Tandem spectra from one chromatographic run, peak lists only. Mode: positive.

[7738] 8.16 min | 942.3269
    [70.062,100]
    [72.079,50]
    [102.051,50]
    [104.051,100]
    [174.047,50]
    [227.092,50]
    [303.095,50]
    [604.027,50]
    [702.895,50]
    [788.241,50]
    [788.296,100]
    [842.279,50]
    [842.470,100]
    [842.507,50]
    [842.687,100]
    [842.866,50]
    [862.463,50]
    [903.199,50]

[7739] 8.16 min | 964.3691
    [86.092,50]
    [184.074,50]
    [437.183,100]
    [528.168,100]
    [528.200,100]
    [670.209,50]
    [802.277,50]
    [802.344,50]
    [932.784,50]
    [946.321,50]
    [946.360,50]
    [961.381,50]

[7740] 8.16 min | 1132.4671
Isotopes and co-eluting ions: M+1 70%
    [175.111,4]
    [184.067,4]
    [1010.165,4]
    [1034.702,4]
    [1102.168,4]
    [1106.951,4]
    [1128.887,4]
    [1129.180,4]
    [1132.460,100]

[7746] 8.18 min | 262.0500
    [60.081,6]
    [71.072,9]
    [86.095,45]
    [158.952,16]
    [166.956,8]
    [184.966,100]
    [202.978,6]
    [244.039,8]

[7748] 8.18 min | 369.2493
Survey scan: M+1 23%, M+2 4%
    [58.063,3]
    [84.079,20]
    [104.104,2]
    [116.105,3]
    [126.093,1]
    [128.108,3]
    [144.101,3]
    [184.072,8]
    [185.078,2]
    [186.079,5]
    [240.174,1]
    [241.155,19]
    [258.185,1]
    [296.194,2]
    [324.196,3]
    [369.251,100]

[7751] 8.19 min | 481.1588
    [130.046,20]
    [134.018,40]
    [134.028,60]
    [184.086,40]
    [199.073,40]
    [206.046,20]
    [223.072,100]
    [241.078,20]
    [247.071,20]
    [289.062,20]
    [289.103,20]
    [334.087,20]
    [352.126,60]
    [418.118,20]
    [463.118,20]
    [481.163,20]

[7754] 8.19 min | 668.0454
    [184.066,100]
    [185.074,11]
    [367.137,5]

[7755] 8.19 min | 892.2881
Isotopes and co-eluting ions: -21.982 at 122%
    [70.061,1]
    [86.092,1]
    [184.072,1]
    [367.126,3]
    [667.835,1]
    [698.372,3]
    [698.405,3]
    [763.130,1]
    [833.415,1]
    [856.431,1]
    [866.516,1]
    [889.458,1]
    [889.487,1]
    [889.562,3]
    [889.692,1]
    [892.301,100]

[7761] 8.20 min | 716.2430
    [86.097,11]
    [104.109,18]
    [124.997,4]
    [180.089,31]
    [184.070,100]
    [367.156,4]

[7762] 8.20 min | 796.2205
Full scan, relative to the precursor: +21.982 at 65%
    [86.100,4]
    [184.072,100]

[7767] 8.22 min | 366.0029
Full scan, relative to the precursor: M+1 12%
    [56.046,9]
    [84.079,9]
    [86.097,9]
    [96.043,17]
    [97.028,9]
    [108.058,9]
    [126.047,26]
    [126.057,9]
    [136.049,17]
    [136.094,17]
    [138.053,100]
    [168.067,26]
    [184.063,17]
    [184.076,17]
    [204.091,17]
    [268.066,17]
    [288.952,17]
    [348.007,17]

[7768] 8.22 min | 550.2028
    [104.106,48]
    [184.072,29]
    [367.142,100]

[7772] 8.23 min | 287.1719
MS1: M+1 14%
    [104.107,100]

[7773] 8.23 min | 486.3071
    [72.080,100]
    [97.023,100]
    [97.035,100]
    [98.026,100]
    [104.101,50]
    [112.058,100]
    [124.069,50]
    [142.083,50]
    [152.059,50]
    [184.065,50]
    [184.078,100]
    [233.026,50]
    [281.164,100]
    [340.249,100]
    [353.240,100]
    [357.064,100]
    [358.257,100]
    [427.241,100]

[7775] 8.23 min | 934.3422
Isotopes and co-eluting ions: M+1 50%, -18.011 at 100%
    [184.070,3]
    [184.086,3]
    [204.097,6]
    [366.122,3]
    [366.160,3]
    [367.107,3]
    [367.134,10]
    [367.153,6]
    [368.139,3]
    [389.140,3]
    [389.159,3]
    [407.171,3]
    [528.193,10]
    [528.210,3]
    [528.216,3]
    [772.320,6]
    [772.347,6]
    [934.355,100]

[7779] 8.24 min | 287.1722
    [104.106,100]

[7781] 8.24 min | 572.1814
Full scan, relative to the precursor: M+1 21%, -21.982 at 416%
    [104.104,58]
    [184.076,30]
    [206.053,49]
    [287.178,6]
    [389.118,100]

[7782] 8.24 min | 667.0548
    [104.104,4]
    [136.064,8]
    [184.074,100]
    [195.082,4]
    [287.173,4]
    [316.100,4]
    [367.145,13]
    [389.110,4]
    [389.129,4]
    [484.272,21]
    [484.309,13]
    [487.094,4]
    [588.160,4]

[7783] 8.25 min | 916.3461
    [104.102,11]
    [184.076,5]
    [287.166,11]
    [367.143,16]
    [470.234,11]
    [550.159,5]
    [550.208,48]
    [550.238,16]
    [550.251,11]
    [653.292,11]
    [730.990,5]
    [733.267,100]
    [733.343,5]

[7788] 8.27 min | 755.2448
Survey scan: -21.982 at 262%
    [104.107,6]
    [367.137,8]
    [389.126,15]
    [572.198,100]
    [755.252,18]

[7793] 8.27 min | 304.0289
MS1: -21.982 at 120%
    [86.096,12]
    [87.102,7]
    [98.979,6]
    [104.109,6]
    [146.980,100]
    [184.076,6]
    [206.057,34]

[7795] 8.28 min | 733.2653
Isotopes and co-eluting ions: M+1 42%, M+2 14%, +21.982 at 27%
    [86.095,5]
    [104.109,24]
    [184.074,100]
    [287.171,10]
    [367.148,72]
    [550.205,67]
    [733.256,5]

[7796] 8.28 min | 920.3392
    [184.057,4]
    [184.078,8]
    [204.085,17]
    [204.097,4]
    [357.139,4]
    [366.123,8]
    [366.152,8]
    [367.159,8]
    [368.153,8]
    [393.150,8]
    [393.173,8]
    [528.184,21]
    [528.203,21]
    [550.218,8]
    [758.263,17]
    [758.314,8]
    [902.346,8]
    [920.341,100]

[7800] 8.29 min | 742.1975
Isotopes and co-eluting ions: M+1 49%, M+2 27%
    [355.083,26]
    [409.076,6]
    [409.096,6]
    [484.130,31]
    [538.138,10]
    [595.132,8]
    [595.156,15]
    [613.158,100]
    [667.145,6]
    [724.200,26]
    [742.197,92]

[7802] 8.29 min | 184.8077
    [45.035,10]
    [46.037,8]
    [60.082,6]
    [61.085,7]
    [71.075,8]
    [72.078,24]
    [80.975,7]
    [87.100,100]
    [98.984,65]
    [105.109,8]
    [125.000,58]
    [126.004,38]
    [167.063,5]

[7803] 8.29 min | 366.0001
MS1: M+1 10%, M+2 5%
    [72.075,25]
    [80.973,25]
    [87.098,100]
    [96.043,25]
    [98.989,75]
    [101.060,25]
    [104.106,50]
    [124.999,75]
    [125.993,25]
    [126.008,75]
    [137.089,50]
    [138.055,75]
    [154.116,25]
    [167.065,25]
    [184.082,50]

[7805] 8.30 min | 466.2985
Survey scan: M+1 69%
    [86.093,6]
    [104.107,47]
    [124.999,11]
    [184.072,100]
    [185.073,5]
    [351.241,11]
    [368.144,5]
    [466.296,71]

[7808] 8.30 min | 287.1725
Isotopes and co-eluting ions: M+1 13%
    [104.109,100]

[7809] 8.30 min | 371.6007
    [74.006,21]
    [84.041,61]
    [86.095,21]
    [104.104,21]
    [130.048,43]
    [131.042,21]
    [131.048,21]
    [168.063,21]
    [177.032,21]
    [179.047,43]
    [184.065,32]
    [184.076,100]
    [185.092,21]
    [186.074,32]
    [231.040,21]
    [235.015,21]
    [243.040,21]
    [316.055,21]

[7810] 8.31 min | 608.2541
    [84.078,11]
    [97.029,11]
    [168.058,11]
    [184.076,57]
    [184.084,11]
    [186.074,11]
    [204.083,34]
    [269.192,11]
    [335.149,23]
    [479.208,23]
    [479.236,11]
    [591.375,11]
    [608.252,100]

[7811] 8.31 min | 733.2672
    [104.109,6]
    [287.176,12]
    [367.137,100]
    [550.195,66]

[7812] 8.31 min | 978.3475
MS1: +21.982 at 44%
    [104.102,5]
    [184.074,9]
    [204.081,5]
    [366.128,5]
    [367.129,23]
    [367.164,9]
    [433.167,5]
    [451.149,9]
    [451.170,5]
    [528.168,18]
    [550.188,5]
    [613.235,5]
    [733.240,5]
    [795.394,5]
    [795.442,5]
    [816.272,9]
    [816.316,14]
    [978.339,100]

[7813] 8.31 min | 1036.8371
    [367.145,7]
    [367.169,4]
    [368.126,4]
    [925.780,4]
    [987.746,4]
    [987.807,4]
    [1030.805,4]
    [1036.851,100]

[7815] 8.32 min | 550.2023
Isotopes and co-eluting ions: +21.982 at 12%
    [104.107,37]
    [184.072,22]
    [367.140,100]

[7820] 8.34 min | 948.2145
    [133.060,1]
    [184.073,1]
    [301.139,2]
    [302.154,1]
    [367.137,2]
    [367.156,1]
    [387.139,1]
    [387.166,1]
    [915.207,2]
    [919.983,1]
    [943.722,2]
    [943.972,1]
    [944.175,2]
    [944.227,1]
    [945.229,2]
    [945.488,2]
    [945.743,1]
    [948.212,100]

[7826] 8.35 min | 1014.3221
    [163.059,42]
    [184.080,28]
    [204.091,55]
    [325.105,28]
    [325.120,55]
    [366.120,55]
    [366.139,100]
    [367.132,42]
    [367.151,28]
    [528.174,42]
    [528.223,28]
    [550.185,28]
    [550.198,28]
    [690.227,55]
    [733.244,28]
    [852.292,42]
    [916.343,55]
    [916.394,42]

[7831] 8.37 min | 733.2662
    [104.107,7]
    [184.072,5]
    [287.161,14]
    [367.142,100]
    [550.198,59]
    [733.255,6]

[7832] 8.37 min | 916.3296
    [104.110,13]
    [184.072,6]
    [287.171,16]
    [287.185,6]
    [367.140,17]
    [367.175,6]
    [470.237,16]
    [550.202,63]
    [733.278,100]

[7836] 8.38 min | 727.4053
    [104.107,25]
    [184.076,100]
    [367.118,25]
    [367.137,75]
    [367.156,25]
    [368.131,25]
    [531.975,25]
    [550.218,50]
    [580.141,25]
    [599.271,25]
    [599.301,50]
    [725.134,50]
    [725.150,25]

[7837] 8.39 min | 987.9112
    [184.068,1]
    [367.123,1]
    [984.298,1]
    [984.325,1]
    [984.501,1]
    [984.823,2]
    [984.850,2]
    [985.030,2]
    [985.180,1]
    [985.207,1]
    [985.229,1]
    [987.904,100]

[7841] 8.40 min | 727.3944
    [86.093,3]
    [104.097,1]
    [147.106,1]
    [184.061,3]
    [184.072,6]
    [184.086,3]
    [367.139,6]
    [367.158,3]
    [368.152,3]
    [550.191,3]
    [550.208,1]
    [550.244,1]
    [572.164,1]
    [589.172,1]
    [599.291,3]
    [648.187,1]
    [691.570,1]
    [727.399,100]

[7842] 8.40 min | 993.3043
    [990.184,1]
    [990.277,1]
    [990.401,2]
    [990.582,1]
    [990.626,1]
    [993.308,100]

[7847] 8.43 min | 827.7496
    [106.050,2]
    [129.102,2]
    [745.153,1]
    [745.383,2]
    [773.633,1]
    [810.233,1]
    [810.429,3]
    [810.561,2]
    [824.758,3]
    [824.927,4]
    [825.081,10]
    [825.266,2]
    [825.327,2]
    [825.359,1]
    [825.484,4]
    [826.191,2]
    [827.755,100]

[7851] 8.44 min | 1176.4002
    [163.053,21]
    [168.061,21]
    [184.057,21]
    [184.070,21]
    [186.070,21]
    [204.082,79]
    [250.091,40]
    [325.107,40]
    [366.133,40]
    [366.168,40]
    [367.136,40]
    [487.148,40]
    [528.183,40]
    [688.089,21]
    [690.229,79]
    [852.299,100]
    [1014.290,40]
    [1172.721,40]

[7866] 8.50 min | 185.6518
    [45.033,18]
    [46.037,8]
    [57.051,5]
    [60.079,14]
    [61.086,10]
    [71.074,23]
    [72.075,36]
    [80.973,19]
    [86.095,34]
    [87.098,100]
    [88.100,5]
    [98.983,76]
    [99.989,5]
    [100.985,21]
    [105.110,11]
    [125.000,59]
    [126.003,46]
    [127.000,34]

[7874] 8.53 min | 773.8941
    [60.043,2]
    [70.064,2]
    [86.097,2]
    [104.109,2]
    [184.073,3]
    [367.127,3]
    [429.222,2]
    [512.262,3]
    [530.240,3]
    [531.237,2]
    [667.005,28]
    [667.342,16]
    [667.651,2]
    [667.676,3]
    [732.332,3]
    [769.636,3]
    [771.723,4]
    [773.891,100]

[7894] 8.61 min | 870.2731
    [126.053,14]
    [145.049,9]
    [163.060,35]
    [184.069,19]
    [204.091,68]
    [222.099,66]
    [366.139,30]
    [375.153,14]
    [384.155,100]
    [528.158,14]
    [528.187,23]
    [528.210,23]
    [546.184,14]
    [546.207,19]
    [690.226,14]
    [690.252,34]
    [708.237,26]
    [852.308,34]

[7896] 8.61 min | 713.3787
    [70.061,13]
    [70.066,8]
    [72.077,4]
    [84.039,4]
    [86.095,4]
    [101.073,4]
    [104.049,8]
    [110.073,4]
    [120.079,4]
    [126.047,4]
    [129.107,4]
    [136.076,4]
    [141.098,4]
    [184.080,8]
    [212.102,4]
    [309.144,4]
    [704.353,8]
    [713.370,100]

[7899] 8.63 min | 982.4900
    [70.069,36]
    [104.109,36]
    [184.069,100]
    [184.076,36]
    [204.085,36]
    [325.985,36]
    [367.126,64]
    [367.159,64]
    [884.717,36]
    [918.816,36]
    [926.974,36]
    [933.235,36]
    [933.742,64]
    [933.776,36]
    [933.802,36]
    [945.976,36]
    [979.447,64]
    [979.790,64]

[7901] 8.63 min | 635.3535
    [70.069,67]
    [72.080,100]
    [86.090,33]
    [102.056,33]
    [104.103,33]
    [106.039,33]
    [129.109,33]
    [175.120,33]
    [184.063,33]
    [206.049,33]
    [215.145,33]
    [226.130,33]
    [243.129,33]
    [260.087,33]
    [260.106,67]
    [260.124,33]
    [389.118,67]
    [506.082,67]

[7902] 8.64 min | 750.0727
    [70.062,17]
    [70.068,6]
    [84.037,6]
    [86.090,6]
    [104.097,6]
    [169.098,11]
    [184.072,17]
    [367.124,11]
    [568.322,11]
    [652.154,11]
    [679.031,29]
    [679.049,17]
    [679.357,17]
    [679.379,29]
    [679.408,11]
    [702.698,17]
    [703.059,17]
    [750.078,100]

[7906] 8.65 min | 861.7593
    [70.067,2]
    [163.052,2]
    [184.069,2]
    [260.101,2]
    [347.108,1]
    [511.136,1]
    [619.319,1]
    [632.838,1]
    [682.885,2]
    [851.579,1]
    [856.079,1]
    [856.457,1]
    [858.050,1]
    [858.169,4]
    [859.079,2]
    [859.264,2]
    [859.952,2]
    [861.762,100]

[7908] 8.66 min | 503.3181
    [58.063,7]
    [97.027,7]
    [100.077,14]
    [104.106,14]
    [169.089,7]
    [223.108,7]
    [223.957,7]
    [224.121,7]
    [225.836,7]
    [226.138,7]
    [227.056,7]
    [228.169,14]
    [315.191,7]
    [354.054,14]
    [354.076,14]
    [357.205,7]
    [375.229,21]
    [503.316,100]

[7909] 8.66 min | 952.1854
    [949.320,2]
    [949.437,8]
    [949.511,2]
    [949.541,3]
    [949.649,3]
    [949.684,2]
    [952.193,100]

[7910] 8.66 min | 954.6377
    [937.072,3]
    [951.772,3]
    [951.846,3]
    [951.885,3]
    [951.946,3]
    [951.976,5]
    [952.006,3]
    [952.045,3]
    [952.080,3]
    [952.188,3]
    [952.206,3]
    [952.271,3]
    [952.292,5]
    [952.397,31]
    [952.518,34]
    [952.535,9]
    [952.626,9]
    [954.644,100]

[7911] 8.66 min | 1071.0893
    [954.735,2]
    [954.844,2]
    [954.961,1]
    [1067.862,2]
    [1067.968,3]
    [1068.009,2]
    [1068.142,2]
    [1068.252,2]
    [1069.438,1]
    [1071.083,100]

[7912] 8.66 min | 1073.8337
    [1070.582,2]
    [1070.628,2]
    [1070.725,10]
    [1070.771,3]
    [1070.826,3]
    [1070.854,2]
    [1070.959,2]
    [1071.001,2]
    [1071.083,3]
    [1071.208,3]
    [1071.323,4]
    [1071.465,16]
    [1071.585,4]
    [1073.845,100]

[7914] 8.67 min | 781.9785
    [56.050,48]
    [70.063,48]
    [72.082,64]
    [84.083,80]
    [86.099,48]
    [102.054,48]
    [104.051,97]
    [120.083,80]
    [129.101,80]
    [149.076,64]
    [201.124,64]
    [229.134,48]
    [244.094,32]
    [260.108,100]
    [260.124,64]
    [261.113,32]
    [682.649,48]
    [781.968,64]

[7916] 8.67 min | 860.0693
    [72.076,5]
    [102.056,6]
    [104.057,8]
    [260.096,8]
    [260.119,5]
    [675.385,3]
    [679.067,5]
    [683.119,3]
    [688.905,3]
    [700.398,3]
    [726.445,3]
    [820.187,6]
    [820.316,5]
    [820.420,5]
    [857.275,5]
    [857.967,6]
    [858.078,8]
    [860.063,100]

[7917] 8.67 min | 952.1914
    [859.783,1]
    [949.328,12]
    [949.441,11]
    [949.488,1]
    [949.558,8]
    [949.657,5]
    [952.183,100]

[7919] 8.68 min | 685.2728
    [70.063,21]
    [84.042,21]
    [163.073,21]
    [184.067,21]
    [206.039,21]
    [206.055,21]
    [263.131,40]
    [263.151,100]
    [341.048,21]
    [342.022,40]
    [356.072,40]
    [429.096,60]
    [430.092,79]
    [607.285,60]
    [607.309,40]
    [607.327,79]
    [641.297,79]
    [641.322,40]

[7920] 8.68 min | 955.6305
    [184.076,3]
    [260.099,3]
    [260.114,3]
    [373.196,3]
    [661.889,2]
    [676.382,2]
    [781.968,2]
    [952.192,3]
    [952.305,3]
    [952.418,4]
    [952.548,3]
    [953.276,3]
    [953.428,4]
    [953.550,4]
    [953.619,3]
    [953.645,3]
    [953.862,3]
    [955.638,100]

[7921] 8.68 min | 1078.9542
    [184.076,7]
    [262.049,4]
    [367.132,4]
    [883.191,4]
    [954.861,4]
    [955.074,4]
    [955.173,7]
    [955.191,4]
    [955.304,13]
    [955.395,7]
    [955.512,10]
    [955.543,13]
    [955.625,7]
    [955.764,10]
    [955.851,4]
    [1031.383,4]
    [1076.438,4]
    [1078.961,100]

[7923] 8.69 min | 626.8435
    [184.071,100]
    [184.082,100]
    [223.080,100]
    [618.344,100]

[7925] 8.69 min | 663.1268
    [57.055,33]
    [70.066,67]
    [72.076,67]
    [72.085,33]
    [84.038,33]
    [84.044,33]
    [84.078,33]
    [86.091,100]
    [87.096,33]
    [102.050,33]
    [104.056,67]
    [104.061,33]
    [120.083,33]
    [129.094,33]
    [129.112,33]
    [186.130,67]
    [187.141,67]
    [260.108,67]

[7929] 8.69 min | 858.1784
    [70.067,72]
    [72.081,72]
    [84.046,91]
    [84.081,54]
    [86.094,91]
    [102.053,54]
    [104.048,54]
    [129.104,72]
    [186.122,54]
    [187.151,54]
    [260.106,100]
    [300.118,72]
    [373.180,72]
    [817.577,91]
    [817.694,91]
    [817.819,72]
    [817.955,72]
    [858.177,91]

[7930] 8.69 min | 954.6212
    [184.069,40]
    [857.770,40]
    [857.877,100]
    [857.967,40]
    [858.074,40]
    [951.755,60]
    [951.859,100]
    [951.954,80]
    [951.967,60]
    [952.019,40]
    [952.071,40]
    [952.106,40]
    [952.158,40]
    [952.197,40]
    [952.353,40]
    [952.969,40]
    [953.077,60]

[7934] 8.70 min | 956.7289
    [104.103,50]
    [184.074,50]
    [222.032,50]
    [817.682,50]
    [820.332,50]
    [859.062,50]
    [903.520,50]
    [945.760,50]
    [945.855,50]
    [951.850,50]
    [952.752,50]
    [952.952,50]
    [953.082,50]
    [953.733,50]
    [954.010,50]
    [954.101,100]
    [954.175,50]
    [954.857,100]

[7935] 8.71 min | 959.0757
    [184.069,22]
    [367.118,11]
    [899.187,11]
    [939.750,11]
    [952.015,11]
    [954.866,11]
    [956.303,22]
    [956.390,11]
    [956.495,11]
    [956.616,11]
    [956.729,22]
    [956.851,11]
    [956.947,11]
    [956.960,11]
    [957.068,22]
    [957.177,11]
    [957.412,22]
    [959.069,100]

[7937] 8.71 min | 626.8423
    [70.060,7]
    [86.097,14]
    [104.100,7]
    [184.072,14]
    [185.098,7]
    [206.067,7]
    [214.169,7]
    [223.068,7]
    [260.103,7]
    [314.164,7]
    [389.204,7]
    [529.047,7]
    [602.371,7]
    [626.843,100]

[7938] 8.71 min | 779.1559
    [70.068,23]
    [72.083,37]
    [84.043,16]
    [86.099,16]
    [102.059,16]
    [104.048,16]
    [129.101,16]
    [201.120,16]
    [229.113,29]
    [260.092,45]
    [260.108,46]
    [373.196,19]
    [602.343,16]
    [602.664,16]
    [678.383,26]
    [682.885,17]
    [726.517,98]
    [726.623,100]

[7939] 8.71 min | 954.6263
    [779.432,2]
    [779.526,2]
    [951.763,3]
    [951.811,2]
    [951.859,2]
    [951.906,3]
    [951.971,4]
    [952.002,3]
    [952.032,2]
    [952.119,3]
    [952.179,2]
    [952.830,2]
    [952.986,2]
    [954.627,100]

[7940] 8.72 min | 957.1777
    [184.074,2]
    [358.170,1]
    [953.298,2]
    [954.305,2]
    [954.396,3]
    [954.501,2]
    [954.527,2]
    [954.600,2]
    [954.644,2]
    [954.726,2]
    [954.831,2]
    [954.870,6]
    [954.965,4]
    [955.048,2]
    [955.074,3]
    [955.187,2]
    [955.595,2]
    [957.181,100]

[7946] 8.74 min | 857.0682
    [72.081,10]
    [84.042,8]
    [102.050,8]
    [260.110,13]
    [602.343,10]
    [635.715,13]
    [678.372,10]
    [678.701,13]
    [679.056,10]
    [682.378,10]
    [817.055,13]
    [817.195,63]
    [817.308,48]
    [817.332,38]
    [817.461,28]
    [855.470,10]
    [855.499,10]
    [857.057,100]

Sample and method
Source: Homo sapiens
Instrument: ABI Sciex 6600 TripleTOF
Genotype: circLARP2 knockout
Strain: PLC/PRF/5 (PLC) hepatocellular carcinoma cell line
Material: Cultured cells
Sample: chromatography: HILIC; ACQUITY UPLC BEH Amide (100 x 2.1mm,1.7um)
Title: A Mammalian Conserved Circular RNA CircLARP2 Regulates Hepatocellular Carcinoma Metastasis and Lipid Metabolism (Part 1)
